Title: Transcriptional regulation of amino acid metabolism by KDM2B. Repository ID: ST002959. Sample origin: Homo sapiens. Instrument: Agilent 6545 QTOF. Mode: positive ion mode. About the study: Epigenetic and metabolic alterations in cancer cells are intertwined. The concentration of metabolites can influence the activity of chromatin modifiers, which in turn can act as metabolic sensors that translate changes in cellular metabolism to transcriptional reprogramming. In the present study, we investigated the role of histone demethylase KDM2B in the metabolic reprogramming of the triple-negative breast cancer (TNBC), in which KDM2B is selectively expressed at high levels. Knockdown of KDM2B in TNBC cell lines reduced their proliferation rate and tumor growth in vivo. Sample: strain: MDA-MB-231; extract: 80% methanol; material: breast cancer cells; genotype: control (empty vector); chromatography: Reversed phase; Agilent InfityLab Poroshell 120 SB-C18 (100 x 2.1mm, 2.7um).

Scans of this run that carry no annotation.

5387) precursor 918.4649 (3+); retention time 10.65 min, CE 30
strong (>30%): 627.8051 628.2944 636.3068 636.8101 665.3357 908.4501 1183.6366 1254.6646 1341.6851 1342.7094

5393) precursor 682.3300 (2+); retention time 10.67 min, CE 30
strong (>30%): 129.1021 159.0923 226.1564 357.2516
medium (5-30%): 155.0820 172.1088 200.1037 260.1952 727.2652 890.3188

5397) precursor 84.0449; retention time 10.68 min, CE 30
strong (>30%): 84.0453
medium (5-30%): 55.0551 56.0506
weak (<5%): 53.0397 68.0248 71.9530

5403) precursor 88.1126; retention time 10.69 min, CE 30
strong (>30%): 70.0661
medium (5-30%): 72.9987
weak (<5%): 56.0502 60.0817 69.0706 72.0451

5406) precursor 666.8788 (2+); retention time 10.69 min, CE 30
strong (>30%): 129.1022 242.1511 313.1880
medium (5-30%): 185.1279 204.1341 285.1909 315.1316 478.1978 591.2772 794.4042

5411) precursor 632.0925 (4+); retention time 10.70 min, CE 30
strong (>30%): 197.0909 201.1223 215.1022 228.1342 229.1179 240.1341 268.1306 311.1218 876.9904 953.5122

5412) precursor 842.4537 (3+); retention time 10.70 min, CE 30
strong (>30%): 197.0916 215.1018 228.1342 240.1341 268.1310 286.1368 302.1348 311.1218 415.1837 514.2515

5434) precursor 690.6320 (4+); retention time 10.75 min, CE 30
strong (>30%): 298.1401 744.4094 780.9146 781.4337 796.3973 895.4506 1008.5620 1009.5677 1164.6350 1165.6519

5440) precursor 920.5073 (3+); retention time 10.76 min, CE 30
strong (>30%): 283.1769 298.1397 796.3960 895.4517 958.5282 1008.5635 1164.6335 1165.6538 1560.8121 1561.8585

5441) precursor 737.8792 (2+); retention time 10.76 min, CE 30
strong (>30%): 201.1246 229.1175 300.1568 775.4481 776.4542 961.5022 1076.5375
medium (5-30%): 143.1183 962.5220 1077.5414

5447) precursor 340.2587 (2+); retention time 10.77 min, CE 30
strong (>30%): 100.1128 210.1505 213.1789 227.1762 276.7267 343.3076 452.3639
medium (5-30%): 163.6430 182.1537 227.6771

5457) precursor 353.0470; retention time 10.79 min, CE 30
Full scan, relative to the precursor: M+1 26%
strong (>30%): 353.0490
medium (5-30%): 70.2987
weak (<5%): 69.4132 74.4248 83.8011 97.7345 123.0815 141.7004 186.5072

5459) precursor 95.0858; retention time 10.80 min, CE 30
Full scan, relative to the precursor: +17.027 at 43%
strong (>30%): 55.0551 67.0550 95.0859
medium (5-30%): 68.0503

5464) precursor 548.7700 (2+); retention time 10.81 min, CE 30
strong (>30%): 86.0968 120.0811 161.0920
medium (5-30%): 90.0555 102.0551 185.1283 246.0909 330.1828 393.1615 545.2144

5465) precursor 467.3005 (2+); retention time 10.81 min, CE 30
strong (>30%): 89.0605 133.0863
medium (5-30%): 71.7912 73.0289 80.0556 87.0450 90.0636 102.0678 155.0985 177.1130

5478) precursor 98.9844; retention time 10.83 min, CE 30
strong (>30%): 98.9844
weak (<5%): 58.0298 70.0661 71.0498

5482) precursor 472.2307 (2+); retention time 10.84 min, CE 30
strong (>30%): 86.0968
medium (5-30%): 70.0660 76.0223 90.0554 114.0552 183.1492 314.1153 326.1731 454.2308 525.2663

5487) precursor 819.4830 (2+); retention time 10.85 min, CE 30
strong (>30%): 129.1029 183.1499 211.1456 219.1352 298.1745 429.2697 1209.7048 1210.7068
medium (5-30%): 911.5274 1024.6134

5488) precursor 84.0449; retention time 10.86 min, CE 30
strong (>30%): 84.0453
medium (5-30%): 55.0552 56.0502
weak (<5%): 50.9352 53.0031 71.9530

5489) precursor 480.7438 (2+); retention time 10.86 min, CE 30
strong (>30%): 86.0970
medium (5-30%): 70.2417 76.0225 90.0554 114.0551 203.1393 315.1263 326.1683 454.2292 525.2670

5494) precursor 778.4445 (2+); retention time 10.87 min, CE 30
strong (>30%): 169.1333 197.1279 316.1848 931.5079 1002.5710 1030.5757 1212.7085 1213.7130 1240.7030
medium (5-30%): 1003.5717

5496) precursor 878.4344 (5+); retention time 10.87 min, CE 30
strong (>30%): 431.1385 465.1284 490.3026 1123.6097 1123.9313 1124.2529 1124.6106 1124.9197
medium (5-30%): 305.0993 408.1104

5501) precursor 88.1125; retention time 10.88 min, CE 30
strong (>30%): 70.0661
medium (5-30%): 72.9987
weak (<5%): 56.0506 60.0817 68.0503 69.0706 71.0498 72.0451

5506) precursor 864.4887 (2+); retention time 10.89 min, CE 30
strong (>30%): 169.1330 197.1281 266.1508 1002.5747 1030.5763 1031.5809 1212.7051 1213.7063 1240.6992 1241.6945

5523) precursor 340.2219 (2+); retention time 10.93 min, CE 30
strong (>30%): 158.1168
medium (5-30%): 59.0502 70.1024 89.0603 97.0649 98.0973 116.0710 125.0965 153.0914 416.2622

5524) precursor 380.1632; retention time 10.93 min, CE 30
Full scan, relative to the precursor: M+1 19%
strong (>30%): 160.0426 176.0711
medium (5-30%): 58.0663 70.9500 99.0442 354.8363
weak (<5%): 63.0035 123.0815 340.8181 367.8769

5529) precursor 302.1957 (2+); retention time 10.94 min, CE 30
strong (>30%): 158.1170
medium (5-30%): 57.0708 69.0706 71.9524 88.0762 97.0653 101.0602 113.0601 116.0709 125.0965

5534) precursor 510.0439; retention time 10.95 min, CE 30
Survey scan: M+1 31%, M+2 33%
strong (>30%): 222.9805 240.9897 289.0287
medium (5-30%): 69.9917 186.9806 192.0109 260.0244 285.0664 300.9582 307.0405

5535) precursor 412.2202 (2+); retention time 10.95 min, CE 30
strong (>30%): 120.0810 166.0867
medium (5-30%): 70.0661 72.0817 181.0974 199.1060 214.1178 280.1688 394.2076
weak (<5%): 121.0845

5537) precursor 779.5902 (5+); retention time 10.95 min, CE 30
strong (>30%): 518.2341 724.3718 727.9910 808.6688 808.9088 862.4196 1101.0919 1101.5771 1205.5686 1464.6670

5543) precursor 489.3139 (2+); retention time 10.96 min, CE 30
strong (>30%): 89.0604 133.0862
medium (5-30%): 71.8593 87.0450 102.0678 151.1118 155.0984 177.1130 672.7738 960.2219

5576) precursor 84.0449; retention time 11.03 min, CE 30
strong (>30%): 84.0453
medium (5-30%): 55.0552 56.0506
weak (<5%): 53.0394 56.9659 67.0551 71.9784

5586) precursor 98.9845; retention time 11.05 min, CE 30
strong (>30%): 98.9844
weak (<5%): 55.0551 71.0498 83.0861 93.9998

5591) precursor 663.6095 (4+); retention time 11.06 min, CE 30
strong (>30%): 201.1226 225.1248 243.1334 247.1305 687.7184 693.3708 693.7194 912.4634 1153.6317 1154.1172

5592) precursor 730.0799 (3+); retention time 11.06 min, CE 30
strong (>30%): 169.1333 185.1644 213.1590 529.2814 1138.6161
medium (5-30%): 197.1277 211.1458 316.1672 430.2092 1025.5107

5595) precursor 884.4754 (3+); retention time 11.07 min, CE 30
strong (>30%): 201.1226 225.1246 243.1334 247.1301 1075.5848 1139.6017 1140.1119 1153.6315 1154.1133 1154.6321

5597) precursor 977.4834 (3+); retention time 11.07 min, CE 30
strong (>30%): 207.1124 235.1452 237.0896 263.1391 1274.6648
medium (5-30%): 285.1535 519.2987 1274.1471 1786.8413 1787.8446

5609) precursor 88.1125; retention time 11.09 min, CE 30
strong (>30%): 70.0661
medium (5-30%): 72.9988
weak (<5%): 56.0506 60.0817 68.0503 69.0706 71.0691 72.0451

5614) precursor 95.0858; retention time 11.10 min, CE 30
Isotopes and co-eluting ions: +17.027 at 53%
strong (>30%): 67.0551 95.0862
medium (5-30%): 53.0397 55.0551 68.0503

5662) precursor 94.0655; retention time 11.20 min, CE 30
strong (>30%): 94.0656
weak (<5%): 61.0292 66.0469 67.0551

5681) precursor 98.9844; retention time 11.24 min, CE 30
strong (>30%): 98.9844
weak (<5%): 55.0551 56.0506 58.0298 70.0661 71.0498 81.0706 83.0861

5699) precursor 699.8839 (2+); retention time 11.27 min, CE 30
strong (>30%): 169.1325 312.1547
medium (5-30%): 129.1020 132.1017 159.0925 173.1276 197.1274 216.1352 219.1343 397.2449

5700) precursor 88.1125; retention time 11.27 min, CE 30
strong (>30%): 70.0661
medium (5-30%): 72.9987
weak (<5%): 56.0502 68.0503 72.0451

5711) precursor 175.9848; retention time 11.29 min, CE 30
strong (>30%): 88.0220 130.0324
medium (5-30%): 84.9603 114.9570 115.9641 116.9726 117.9799 131.0357 132.9668
weak (<5%): 161.9707

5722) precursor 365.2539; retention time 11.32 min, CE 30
strong (>30%): 320.1954
medium (5-30%): 58.0659 321.2030
weak (<5%): 57.0708 113.0601 123.0802 140.1439 212.1000 215.1292 224.8209

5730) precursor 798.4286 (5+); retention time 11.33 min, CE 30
strong (>30%): 416.2133 812.9167 827.9607 946.8174 1044.5591 1045.5524 1050.8955 1074.5851 1122.2537 1188.6379

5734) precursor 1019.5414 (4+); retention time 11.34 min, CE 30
strong (>30%): 416.2120 955.8288 970.0320 988.5216 988.8408 1050.8964 1083.8989 1154.2988 1154.6055 1260.6666

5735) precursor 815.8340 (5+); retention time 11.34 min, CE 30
strong (>30%): 416.2133 787.9203 808.4288 812.9387 813.1805 837.4412 865.9558 866.2249 988.5172 1083.9335

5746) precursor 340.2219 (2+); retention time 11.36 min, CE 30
strong (>30%): 158.1171
medium (5-30%): 59.0502 98.0966 99.0807 113.0600 116.0708 125.0964 142.1222 159.1213 176.1289

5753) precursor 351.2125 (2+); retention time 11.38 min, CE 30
strong (>30%): 116.0707 158.1171 351.2126 544.3116
medium (5-30%): 72.0816 88.0769 98.0976 113.0601 334.2151 545.3110

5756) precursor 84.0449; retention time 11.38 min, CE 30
strong (>30%): 84.0453
medium (5-30%): 55.0551 56.0506
weak (<5%): 53.0031 71.9524

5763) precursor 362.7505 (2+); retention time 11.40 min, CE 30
strong (>30%): 113.0601 158.1171
medium (5-30%): 71.3267 97.0653 99.0442 101.0602 116.1077 123.0802 127.0757 159.1213

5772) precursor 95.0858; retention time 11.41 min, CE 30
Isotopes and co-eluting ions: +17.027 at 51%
strong (>30%): 67.0550 95.0859
medium (5-30%): 52.5934 57.7262 81.5260

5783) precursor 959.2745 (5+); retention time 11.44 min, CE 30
strong (>30%): 431.1379 465.1276 485.2338 1174.6152 1175.3027 1258.3350 1258.6737 1259.0126 1259.3517 1259.6484

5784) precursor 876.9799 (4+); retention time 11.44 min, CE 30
strong (>30%): 334.1788
medium (5-30%): 335.1779 835.1246 841.4550 878.7911 884.4767 884.8011 917.4812 1325.6985 1326.1564

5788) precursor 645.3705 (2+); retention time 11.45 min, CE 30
strong (>30%): 229.1540 1033.5820
medium (5-30%): 114.0550 186.0874 801.4393 920.5260 948.5125 1034.5894 1061.5892 1062.6040

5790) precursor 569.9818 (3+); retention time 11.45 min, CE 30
strong (>30%): 175.1187 186.0883 647.3486 648.3519 798.4514
medium (5-30%): 120.0798 437.2149 550.2966 705.4111 705.9089

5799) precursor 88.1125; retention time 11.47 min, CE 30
strong (>30%): 70.0661
medium (5-30%): 69.0705 72.9986
weak (<5%): 56.0502 60.0817 72.0451

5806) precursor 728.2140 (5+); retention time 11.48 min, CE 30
strong (>30%): 295.1303 297.1903 358.1219 471.2105 761.3962 779.9473 780.1953 811.9064 812.4113
medium (5-30%): 868.4562

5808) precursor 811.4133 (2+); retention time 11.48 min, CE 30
strong (>30%): 120.0815 263.1012 376.1859 775.4398 776.4456 961.5151 962.4963 1076.5530 1175.6074 1246.6482

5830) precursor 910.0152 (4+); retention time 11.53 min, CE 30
strong (>30%): 358.1228 471.2089 803.9615 808.9730
medium (5-30%): 295.1311 359.1285 808.4725 817.4863 848.5137 941.5343

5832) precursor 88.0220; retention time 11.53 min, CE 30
strong (>30%): 70.0661
medium (5-30%): 69.0706 72.9987
weak (<5%): 56.0502 60.0817 71.0498

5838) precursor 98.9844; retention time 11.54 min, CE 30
strong (>30%): 98.9844
weak (<5%): 55.0551 70.0661 71.0498 81.0706 83.0861

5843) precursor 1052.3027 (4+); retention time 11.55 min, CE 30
strong (>30%): 314.1515 416.2115 1050.5725 1121.9327 1154.3026 1154.9681 1260.6669 1292.6796 1293.0323 1293.3411

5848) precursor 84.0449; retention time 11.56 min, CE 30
strong (>30%): 84.0453
medium (5-30%): 55.0551 56.0506
weak (<5%): 56.9659 71.9524

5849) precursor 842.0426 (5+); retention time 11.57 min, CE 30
strong (>30%): 314.1523 416.2133 709.8744 866.2274 955.4979 955.8341 1050.8955 1083.8997 1116.2517 1154.6375

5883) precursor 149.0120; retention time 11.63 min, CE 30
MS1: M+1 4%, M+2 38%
strong (>30%): 84.9604
medium (5-30%): 111.0232

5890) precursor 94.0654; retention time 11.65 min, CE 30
strong (>30%): 94.0656
weak (<5%): 53.0394 67.0551 91.0551

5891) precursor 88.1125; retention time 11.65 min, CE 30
strong (>30%): 70.0661
medium (5-30%): 72.9986
weak (<5%): 56.0506 60.0817 69.0706 71.0498 72.0451

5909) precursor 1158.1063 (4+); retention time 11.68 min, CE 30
strong (>30%): 887.4249 1069.5924 1125.5967 1126.1549 1175.6451 1225.1841 1425.7578 1482.3162 1482.8077 1483.3431

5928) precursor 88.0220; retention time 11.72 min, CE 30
strong (>30%): 70.0661
medium (5-30%): 69.0706 72.9986
weak (<5%): 56.0506 60.0817 68.0503

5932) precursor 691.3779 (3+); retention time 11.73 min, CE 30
strong (>30%): 166.0854 200.0712 221.0917 230.1514 246.0761 263.1013 280.1288 396.2249 414.2375 513.2970

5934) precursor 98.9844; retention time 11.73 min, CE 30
strong (>30%): 98.9844
weak (<5%): 55.0551 70.0656 71.0504 72.0451 81.0706 83.0861

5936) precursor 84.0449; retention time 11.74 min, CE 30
strong (>30%): 84.0453
medium (5-30%): 55.0552 56.0502
weak (<5%): 53.0394 71.9773

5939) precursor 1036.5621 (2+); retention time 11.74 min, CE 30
strong (>30%): 228.1338 230.1504 280.1286 299.1731 325.1870 396.2244 414.2380 513.2971 715.3889
medium (5-30%): 415.2398

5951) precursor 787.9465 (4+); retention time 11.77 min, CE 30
strong (>30%): 727.9160 728.4172 855.4926 856.1577 937.1948 937.5118 974.8716 975.2098 975.5518 975.8665

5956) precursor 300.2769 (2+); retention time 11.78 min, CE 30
strong (>30%): 58.0659 140.1439 460.4103
medium (5-30%): 263.7341 264.2350 300.2756 321.2748 348.2855 461.4143 486.4253

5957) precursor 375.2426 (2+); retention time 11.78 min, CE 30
strong (>30%): 83.0501 158.1168
medium (5-30%): 58.0663 72.0816 98.0975 113.0601 115.0761 116.1077 127.0753 140.1439

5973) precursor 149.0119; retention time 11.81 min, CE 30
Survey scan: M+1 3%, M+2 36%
strong (>30%): 84.9603
medium (5-30%): 131.0695

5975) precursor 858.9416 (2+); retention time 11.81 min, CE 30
strong (>30%): 201.1225 229.1179 300.1570 1017.5815 1018.5696 1203.6262 1318.6809
medium (5-30%): 1204.6660 1319.6608 1417.7133

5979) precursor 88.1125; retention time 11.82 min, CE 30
strong (>30%): 70.0661
medium (5-30%): 72.9987
weak (<5%): 56.0502 69.0706 71.0498 72.0451

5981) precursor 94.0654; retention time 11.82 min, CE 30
strong (>30%): 94.0656
medium (5-30%): 53.0394 61.0292
weak (<5%): 67.0551

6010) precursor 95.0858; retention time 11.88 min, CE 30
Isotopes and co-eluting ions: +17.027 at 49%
strong (>30%): 67.0551 95.0863
medium (5-30%): 53.0394 55.0551 93.0706

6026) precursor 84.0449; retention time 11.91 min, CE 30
strong (>30%): 84.0453
medium (5-30%): 55.0551 56.0502
weak (<5%): 53.0397 56.9655 68.0253 71.9773

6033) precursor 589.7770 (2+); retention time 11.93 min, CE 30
strong (>30%): 86.0969 136.0756 159.0924
medium (5-30%): 114.0549 216.1134 244.1071 329.1615 349.1494 358.1495 542.2341

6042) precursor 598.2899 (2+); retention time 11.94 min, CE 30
strong (>30%): 86.0970 159.0925 216.1142 542.2322
medium (5-30%): 87.0557 132.0815 136.0758 244.1075 298.1403 329.1609

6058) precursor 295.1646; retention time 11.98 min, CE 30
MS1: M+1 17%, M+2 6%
strong (>30%): 235.1315
medium (5-30%): 73.0402 217.1209 236.1367
weak (<5%): 175.1116 236.8790 254.8878

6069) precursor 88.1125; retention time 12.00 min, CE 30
strong (>30%): 70.0661
medium (5-30%): 56.0507 72.9987
weak (<5%): 60.0817 68.0503 69.0706 72.0451

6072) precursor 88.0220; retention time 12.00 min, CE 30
strong (>30%): 70.0661
medium (5-30%): 69.0706 72.9987
weak (<5%): 56.0505 60.0816

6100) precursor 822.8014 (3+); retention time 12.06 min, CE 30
strong (>30%): 217.1548 243.0980 342.1693 703.7227 704.0591 704.3983 1069.0929 1069.5892
medium (5-30%): 185.1644 1012.5595

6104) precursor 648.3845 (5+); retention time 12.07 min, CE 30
strong (>30%): 662.4019 704.1508 867.8498 868.1894 906.1998 938.1940 938.5527 938.8755 939.2095
medium (5-30%): 736.4283

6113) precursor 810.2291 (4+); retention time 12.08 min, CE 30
strong (>30%): 867.5013 867.8439 938.2008 938.5519 938.8773 939.2002 939.5255
medium (5-30%): 868.1858 981.2485 981.5675

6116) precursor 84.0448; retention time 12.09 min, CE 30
strong (>30%): 84.0453
medium (5-30%): 55.0552 56.0506
weak (<5%): 57.0537 68.0253 71.9530

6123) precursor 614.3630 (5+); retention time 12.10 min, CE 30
strong (>30%): 661.3844 711.9238 810.8105 844.1470 849.1470 849.4992 881.5137 881.8359 882.1863 882.5092

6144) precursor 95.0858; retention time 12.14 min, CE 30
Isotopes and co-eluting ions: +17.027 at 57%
strong (>30%): 67.0551 95.0861
medium (5-30%): 55.0551 78.8719

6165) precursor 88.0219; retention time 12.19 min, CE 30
strong (>30%): 70.0661
medium (5-30%): 69.0707 72.9987
weak (<5%): 56.0502 60.0817 68.0503

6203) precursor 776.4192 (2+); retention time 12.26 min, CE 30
strong (>30%): 120.0816 183.1499 186.0881 211.1455 281.1130 622.3699 1033.5964 1034.5957 1061.6033 1062.5901

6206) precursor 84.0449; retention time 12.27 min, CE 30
strong (>30%): 84.0453
medium (5-30%): 55.0551 56.0506
weak (<5%): 53.0031 56.9655 71.9767

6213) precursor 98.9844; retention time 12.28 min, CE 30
strong (>30%): 98.9844
weak (<5%): 55.0551 57.0345 69.9978 71.0498 83.0861

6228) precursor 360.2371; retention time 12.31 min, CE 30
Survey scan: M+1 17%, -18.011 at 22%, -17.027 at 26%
strong (>30%): 58.0659 74.0970 83.0861 88.0762 97.0653 99.0451 109.1013 111.0809 135.1174 222.7981

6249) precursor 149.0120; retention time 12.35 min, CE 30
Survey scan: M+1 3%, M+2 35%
strong (>30%): 84.9604 121.0294

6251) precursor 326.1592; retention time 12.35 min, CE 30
strong (>30%): 98.9844 263.1295
medium (5-30%): 174.9926 235.1341
weak (<5%): 109.1013 123.0802 169.0868 175.1114 223.0759 264.1325

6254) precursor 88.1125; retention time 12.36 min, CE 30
strong (>30%): 70.0661
medium (5-30%): 72.9987
weak (<5%): 56.0506 60.0817 69.0706 71.0498 72.0451

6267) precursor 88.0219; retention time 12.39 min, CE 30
strong (>30%): 70.0661
medium (5-30%): 69.0706 72.9988
weak (<5%): 55.0551 56.0502 60.0817

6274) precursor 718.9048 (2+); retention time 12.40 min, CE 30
strong (>30%): 183.1492 186.0871 211.1449 565.8248 1033.5804 1034.5918 1061.5887
medium (5-30%): 376.2206 622.3732 948.5138

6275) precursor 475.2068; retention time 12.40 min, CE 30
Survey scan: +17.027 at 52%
strong (>30%): 194.0816 206.0816
medium (5-30%): 59.0502 148.0393 195.0857 207.0842
weak (<5%): 89.0604 117.0916 134.0968 136.0397

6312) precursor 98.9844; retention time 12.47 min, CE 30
strong (>30%): 98.9844
weak (<5%): 53.9530 56.0502 70.0661 71.0498 83.0861 91.0946

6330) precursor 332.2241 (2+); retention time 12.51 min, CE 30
strong (>30%): 58.0659 126.1285 140.1438 158.1169
medium (5-30%): 57.0345 98.0974 98.9844 109.1011 113.0599 116.0709

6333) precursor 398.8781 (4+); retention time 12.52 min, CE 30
strong (>30%): 140.1428
medium (5-30%): 141.1469 601.5540 602.0580 657.6097 658.1218 1062.9539 1063.9735 1175.1123 1176.1063

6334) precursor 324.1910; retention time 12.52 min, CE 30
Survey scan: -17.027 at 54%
strong (>30%): 235.1346
medium (5-30%): 236.1359 264.1608

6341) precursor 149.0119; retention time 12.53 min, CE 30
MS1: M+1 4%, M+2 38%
strong (>30%): 84.9604 121.0289
medium (5-30%): 95.1258 109.0170

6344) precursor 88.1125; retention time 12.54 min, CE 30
strong (>30%): 70.0661
medium (5-30%): 56.0503 72.9988
weak (<5%): 60.0817 69.0706 71.0691 72.0451

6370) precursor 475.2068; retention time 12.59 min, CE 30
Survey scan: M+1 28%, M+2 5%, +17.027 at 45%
strong (>30%): 59.0502 194.0817 206.0817
medium (5-30%): 117.0917 136.0397 148.0392 195.0856 207.0840
weak (<5%): 57.0344 150.0916

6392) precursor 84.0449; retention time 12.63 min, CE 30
strong (>30%): 84.0453
medium (5-30%): 55.0551 56.0506
weak (<5%): 53.0397 71.9530

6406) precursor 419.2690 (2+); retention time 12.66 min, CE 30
strong (>30%): 83.0502 158.1171
medium (5-30%): 59.0501 71.0862 85.1017 98.0965 116.0708 127.0757 149.0230 416.2643

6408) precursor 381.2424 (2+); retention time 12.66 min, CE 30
strong (>30%): 83.0501 158.1169
medium (5-30%): 98.0974 116.1075 127.0754
weak (<5%): 72.0815 84.0533 113.0600 115.0762 159.1210

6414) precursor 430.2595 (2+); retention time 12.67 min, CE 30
strong (>30%): 83.0495 701.4166
medium (5-30%): 115.0751 158.1168 597.3647 598.3672 702.4228
weak (<5%): 116.0709 127.0757 703.4075

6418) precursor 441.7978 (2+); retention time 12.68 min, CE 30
strong (>30%): 83.0502 158.1170
medium (5-30%): 69.8397 72.0816 97.7281 98.0975 113.0601 116.1076 123.0802 159.1213
